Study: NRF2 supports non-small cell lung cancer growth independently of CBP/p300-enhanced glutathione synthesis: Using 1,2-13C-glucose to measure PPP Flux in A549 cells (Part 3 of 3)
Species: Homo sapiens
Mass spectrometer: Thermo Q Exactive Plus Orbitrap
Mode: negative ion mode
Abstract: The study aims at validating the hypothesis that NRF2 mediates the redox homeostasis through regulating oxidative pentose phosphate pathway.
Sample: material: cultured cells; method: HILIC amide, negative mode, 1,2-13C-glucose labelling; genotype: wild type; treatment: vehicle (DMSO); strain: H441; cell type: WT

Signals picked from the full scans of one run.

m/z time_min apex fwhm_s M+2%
272.795 3.29 5.5e5 2 -
80.974 3.29 5.3e5 5 -
251.085 3.29 5.1e5 2 -
72.992 3.29 4.4e5 3 -
341.037 3.29 4.3e5 1 -
249.086 3.29 4.2e5 1 -
212.839 3.29 3.8e5 2 -
215.056 3.29 3.7e5 2 -
259.130 3.29 3.5e5 3 -
200.056 3.29 3.3e5 3 -
288.986 3.29 3.1e5 2 -
271.061 3.29 5.0e6 2 -
135.894 3.29 3.4e6 3 -
272.065 3.29 3.2e6 2 -
202.108 3.29 3.0e6 2 -
272.055 3.29 2.6e6 2 -
269.055 3.29 2.4e6 2 -
273.059 3.29 1.9e6 2 -
167.836 3.29 1.6e6 2 -
132.899 3.29 1.6e6 3 -
303.013 3.29 1.2e6 2 -
371.105 3.29 1.0e6 2 -
274.062 3.29 1.0e6 3 -
197.807 3.29 9.6e5 2 -
266.804 3.29 8.8e5 4 -
256.059 3.29 8.5e5 2 -
132.945 3.29 7.8e5 1 -
348.869 3.29 7.5e5 2 -
286.912 3.29 6.9e5 1 -
275.036 3.29 6.6e5 2 -
321.024 3.29 5.4e5 1 -
305.010 3.29 4.9e5 2 -
398.105 3.29 4.8e5 2 -
118.968 3.29 4.8e5 3 -
258.066 3.29 4.6e5 2 -
328.757 3.29 4.3e5 3 -
119.946 3.29 4.2e5 1 -
122.975 3.29 3.4e5 3 -
229.048 3.29 3.4e5 2 -
95.951 3.29 3.4e5 3 -
502.632 3.29 3.3e5 3 -
84.950 3.29 3.0e5 4 -
188.041 3.30 3.8e6 2 -
258.055 3.30 3.4e6 2 10
112.984 3.30 3.2e6 1 -
273.068 3.30 3.2e6 2 31
114.935 3.30 2.2e6 1 -
169.833 3.30 1.6e6 2 -
102.956 3.30 1.4e6 6 -
190.038 3.30 1.2e6 2 -
255.233 3.30 1.0e6 6 -
224.067 3.30 1.0e6 3 -
245.975 3.30 9.3e5 9 -
294.032 3.30 8.2e5 1 -
260.150 3.30 7.8e5 3 -
243.968 3.30 7.7e5 9 -
171.831 3.30 7.6e5 2 -
195.810 3.30 7.5e5 2 -
170.023 3.30 7.3e5 1 -
271.052 3.30 6.4e5 3 -
173.003 3.30 6.4e5 1 -
135.970 3.30 5.9e5 7 -
143.009 3.30 5.9e5 2 -
153.868 3.30 5.4e5 2 -
198.954 3.30 5.3e5 1 -
199.804 3.30 5.3e5 1 -
286.050 3.30 4.3e5 2 -
190.047 3.30 4.2e5 2 -
373.235 3.30 3.9e5 2 -
155.865 3.30 3.8e5 2 -
326.760 3.30 3.6e5 3 -
138.889 3.30 3.0e5 2 -
141.016 3.30 3.8e6 5 -
194.905 3.30 1.7e6 2 -
200.092 3.30 1.3e6 3 -
401.078 3.30 5.1e5 2 -
199.133 3.30 3.3e5 7 -
60.016 3.30 4.4e6 6 -
116.927 3.30 2.8e6 2 -
155.001 3.30 6.5e5 5 -
257.819 3.30 4.2e5 2 -
212.979 3.31 2.5e6 10 -
61.017 3.31 1.4e6 5 -
125.899 3.31 1.2e6 2 -
100.932 3.31 8.6e5 2 -
104.953 3.31 5.2e5 5 -
247.981 3.31 3.2e5 5 -
146.982 3.31 2.8e6 13 39
88.997 3.31 1.9e6 1 -
297.077 3.31 8.0e5 2 -
283.264 3.31 7.4e5 7 -
127.896 3.31 6.1e5 8 -
146.965 3.31 3.9e5 2 -
123.901 3.32 3.8e6 4 -
89.050 3.33 2.1e6 4 -
236.088 3.33 1.1e6 3 -
126.038 3.33 3.2e5 2 -
116.933 3.33 1.4e6 8 -
140.985 3.33 6.9e5 9 -
116.053 3.33 3.4e5 3 -
134.046 3.33 4.2e6 2 -
234.081 3.33 2.9e6 3 -
326.120 3.33 2.3e6 2 -
324.113 3.33 2.3e6 2 -
144.048 3.33 2.3e6 3 -
65.013 3.33 1.7e6 9 -
327.123 3.33 1.6e6 2 -
235.084 3.33 1.5e6 3 -
145.052 3.33 1.4e6 3 -
237.091 3.33 1.1e6 2 -
233.078 3.33 7.5e5 3 -
132.867 3.33 7.1e5 1 -
329.130 3.33 5.8e5 2 -
323.110 3.33 5.0e5 2 -
325.116 3.34 1.7e6 2 -
328.127 3.34 7.8e5 2 -
512.334 3.34 4.4e5 3 -
269.249 3.34 3.2e5 5 -
114.935 3.35 3.0e6 5 -
242.096 3.35 1.4e6 3 -
254.080 3.35 1.1e6 3 48
125.899 3.35 1.1e6 3 -
92.033 3.35 4.7e6 4 -
152.064 3.35 2.3e6 3 13
150.986 3.35 6.1e5 6 -
146.081 3.35 5.7e5 3 -
286.091 3.35 4.9e5 2 -
198.069 3.35 4.8e5 3 -
250.082 3.35 4.1e5 1 -
276.062 3.35 3.9e5 3 -
245.106 3.35 3.6e5 3 -
244.103 3.36 9.9e5 3 -
88.039 3.36 8.3e5 3 -
174.001 3.36 2.4e6 6 -
176.008 3.36 1.5e6 7 -
103.039 3.36 4.4e5 5 -
330.117 3.37 2.5e6 2 -
332.124 3.37 1.5e6 3 -
187.048 3.38 3.8e5 4 -
103.002 3.38 3.5e5 5 -
173.033 3.39 6.2e5 11 -
243.062 3.39 5.2e5 3 -
165.074 3.39 2.1e6 4 -
276.085 3.39 1.5e6 4 -
151.060 3.39 1.3e6 4 -
125.899 3.39 1.2e6 6 -
123.901 3.40 3.4e6 9 -
148.989 3.40 1.4e6 7 -
232.059 3.40 1.1e6 4 -
243.099 3.40 7.1e5 6 -
278.092 3.40 8.0e5 4 -
150.986 3.40 4.9e5 7 -
241.093 3.41 8.5e5 4 -
147.044 3.41 5.5e5 3 -
271.070 3.42 3.1e5 4 -
127.000 3.42 4.5e6 2 -
327.000 3.42 4.8e5 5 -
144.066 3.43 1.1e6 4 -
171.027 3.43 9.8e5 12 -
357.068 3.43 3.4e5 9 -
242.101 3.43 1.3e6 3 -
429.079 3.43 5.4e5 6 -
91.001 3.44 1.7e6 4 -
93.034 3.44 1.7e6 17 -
244.108 3.44 8.4e5 3 -
427.072 3.44 6.2e5 7 -
316.134 3.44 3.8e5 6 -
196.072 3.44 3.4e5 2 -
312.121 3.45 4.2e6 6 -
202.041 3.45 3.7e6 11 -
198.074 3.45 1.9e6 3 -
315.059 3.45 1.5e6 8 -
137.035 3.45 7.0e5 2 -
220.082 3.45 4.1e5 4 -
131.090 3.45 2.9e6 4 -
314.128 3.45 1.7e6 8 -
173.081 3.45 6.0e5 3 -
87.019 3.46 7.4e5 3 -
310.115 3.46 4.5e6 5 -
381.039 3.46 5.9e5 6 -
215.032 3.47 1.3e6 8 -
317.065 3.47 9.0e5 8 -
92.927 3.47 6.4e5 2 -
224.999 3.47 4.0e5 7 -
117.026 3.47 3.5e5 12 -
315.131 3.47 3.3e5 5 -
217.039 3.47 7.5e5 6 -
269.026 3.47 5.9e5 7 -
385.053 3.47 5.1e5 6 -
217.029 3.47 3.7e5 5 -
497.066 3.47 3.3e5 4 -
197.807 3.47 4.1e5 5 -
125.899 3.48 1.0e6 3 -
119.034 3.48 9.1e5 10 -
313.052 3.48 8.3e5 8 -
311.118 3.48 8.0e5 5 -
271.032 3.48 7.1e5 7 -
339.020 3.48 5.9e5 5 -
87.008 3.49 1.2e6 14 -
312.130 3.49 4.1e5 4 -
